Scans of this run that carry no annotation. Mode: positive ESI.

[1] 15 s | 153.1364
    153.138 <100.0>
    89.002 <6.7>
    98.007 <4.8>
    112.018 <4.5>
    88.004 <4.4>
    97.009 <3.7>
    101.011 <2.7>
    111.020 <2.1>
    100.014 <2.1>
    117.960 <1.4>

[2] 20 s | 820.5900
    184.073 <100.0>
    86.096 <25.0>
    146.982 <19.7>
    185.077 <5.8>
    125.000 <5.2>

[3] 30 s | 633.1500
    633.150 <100.0>
    91.057 <44.2>
    264.268 <41.3>
    357.074 <19.6>
    358.075 <19.5>
    93.055 <18.9>
    225.063 <9.6>
    359.071 <9.5>
    301.063 <9.0>
    288.009 <6.6>

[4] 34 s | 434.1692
    237.079 <100.0>
    238.080 <20.2>
    181.071 <11.9>
    239.080 <7.0>
    237.057 <5.0>
    163.060 <4.5>
    237.046 <3.6>

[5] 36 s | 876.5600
    146.982 <100.0>
    184.073 <66.2>
    86.096 <41.8>
    625.529 <10.7>
    81.070 <4.6>
    95.086 <4.6>
    67.055 <4.5>
    749.516 <4.3>
    57.071 <3.8>
    626.528 <3.7>

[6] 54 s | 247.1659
    124.087 <100.0>
    224.958 <14.4>
    224.927 <11.6>
    206.949 <9.5>
    201.945 <9.3>
    155.975 <7.8>
    177.970 <5.6>
    125.092 <5.2>
    230.142 <4.7>
    84.960 <4.6>

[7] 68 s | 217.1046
    176.972 <100.0>
    194.944 <91.6>
    200.128 <64.7>
    128.951 <35.7>
    194.982 <33.7>
    217.107 <28.8>
    146.961 <21.4>
    177.970 <16.8>
    172.954 <11.8>
    90.948 <10.0>

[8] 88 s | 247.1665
    124.087 <100.0>
    224.959 <24.3>
    206.951 <14.8>
    201.946 <14.8>
    230.142 <13.9>
    125.091 <4.9>
    184.971 <4.1>
    206.931 <4.1>
    224.930 <3.9>
    148.088 <3.6>

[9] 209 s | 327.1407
    263.904 <100.0>
    286.924 <22.0>
    281.920 <18.9>
    137.059 <6.7>
    264.907 <5.4>
    124.028 <3.6>
    273.934 <3.4>
    67.055 <3.4>
    90.902 <3.2>

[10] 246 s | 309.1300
    309.130 <100.0>
    286.925 <31.4>
    263.908 <4.5>
    221.909 <4.0>
    287.924 <3.4>
    123.042 <2.4>
    219.018 <2.3>
    147.101 <2.2>
    73.058 <2.1>
    75.045 <1.9>

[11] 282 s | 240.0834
    172.097 <100.0>
    87.044 <65.8>
    158.083 <22.7>
    177.958 <22.2>
    173.102 <17.8>
    128.952 <6.7>
    176.973 <5.7>
    199.999 <5.6>
    159.970 <5.4>
    136.954 <5.3>

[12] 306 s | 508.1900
    237.079 <100.0>
    238.079 <21.9>
    184.074 <10.9>
    104.108 <7.3>
    239.080 <7.3>
    237.057 <5.7>

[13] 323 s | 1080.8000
    146.982 <100.0>
    86.096 <41.7>
    184.073 <14.5>
    597.495 <8.2>
    598.495 <5.9>
    81.070 <3.9>
    57.071 <3.5>
    67.055 <3.1>
    71.086 <3.1>

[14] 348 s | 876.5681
    184.073 <100.0>
    146.982 <46.2>
    86.096 <30.3>
    625.529 <5.1>

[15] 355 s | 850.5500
    184.073 <100.0>
    146.982 <53.5>
    86.096 <33.9>
    782.580 <5.4>
    185.079 <5.3>
    599.510 <5.2>

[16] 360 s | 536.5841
    536.576 <100.0>
    282.283 <12.2>
    284.298 <11.9>
    281.297 <4.1>
    299.066 <3.3>
    497.507 <2.7>
    285.303 <2.6>
    524.702 <2.4>
    296.807 <2.3>
    131.838 <2.1>

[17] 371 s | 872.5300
    146.982 <100.0>
    86.096 <66.3>
    184.073 <31.5>
    621.496 <14.6>
    623.511 <9.4>
    67.055 <4.9>
    95.086 <4.7>
    71.074 <3.8>
    57.071 <3.6>
    622.492 <3.6>

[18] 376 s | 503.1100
    299.061 <100.0>
    167.055 <88.3>
    91.057 <54.5>
    149.045 <31.2>
    300.061 <29.3>
    344.977 <23.4>
    239.095 <17.4>
    73.047 <16.9>
    301.059 <14.6>
    415.037 <13.0>

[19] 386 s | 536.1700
    299.061 <100.0>
    167.055 <38.4>
    300.061 <31.5>
    91.057 <21.1>
    149.045 <12.9>
    344.976 <12.4>
    415.038 <11.3>
    239.095 <10.7>
    281.052 <10.7>
    282.282 <8.4>

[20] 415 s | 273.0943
    273.094 <100.0>
    87.045 <2.6>
    150.104 <2.3>
    88.076 <1.5>
    91.013 <1.4>
    113.912 <1.4>

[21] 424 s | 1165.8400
    184.073 <100.0>
    146.982 <75.2>
    86.096 <51.2>
    185.078 <5.3>
    81.070 <4.5>
    57.071 <4.1>
    125.001 <3.3>

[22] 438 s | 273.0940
    273.094 <100.0>
    150.104 <1.6>
    255.812 <1.5>
    75.896 <1.3>
    66.934 <1.1>

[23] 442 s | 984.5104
    146.982 <100.0>
    86.096 <40.9>
    597.498 <12.0>
    780.570 <5.7>
    57.070 <4.4>
    71.086 <4.0>
    95.086 <3.8>
    109.102 <3.8>
    83.086 <3.1>
    143.081 <3.1>

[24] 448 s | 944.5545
    146.982 <100.0>
    86.096 <41.7>
    625.529 <10.1>
    95.086 <4.9>
    81.070 <4.6>
    626.533 <3.9>
    808.588 <3.9>
    71.086 <3.5>
    83.086 <3.3>

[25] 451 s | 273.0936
    273.094 <100.0>
    87.045 <1.5>
    237.918 <1.5>
    246.017 <1.5>
    67.937 <1.4>
    143.009 <1.3>

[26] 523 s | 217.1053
    194.943 <100.0>
    200.128 <20.5>
    217.105 <19.2>
    176.974 <12.9>
    195.944 <9.9>
    212.954 <7.3>
    193.948 <6.4>
    172.954 <6.0>
    176.936 <5.8>
    128.952 <4.0>

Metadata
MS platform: Q Exactive
Preparation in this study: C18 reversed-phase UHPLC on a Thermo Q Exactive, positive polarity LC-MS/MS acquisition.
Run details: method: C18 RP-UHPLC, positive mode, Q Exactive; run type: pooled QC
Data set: ONR HumanStudy
MassIVE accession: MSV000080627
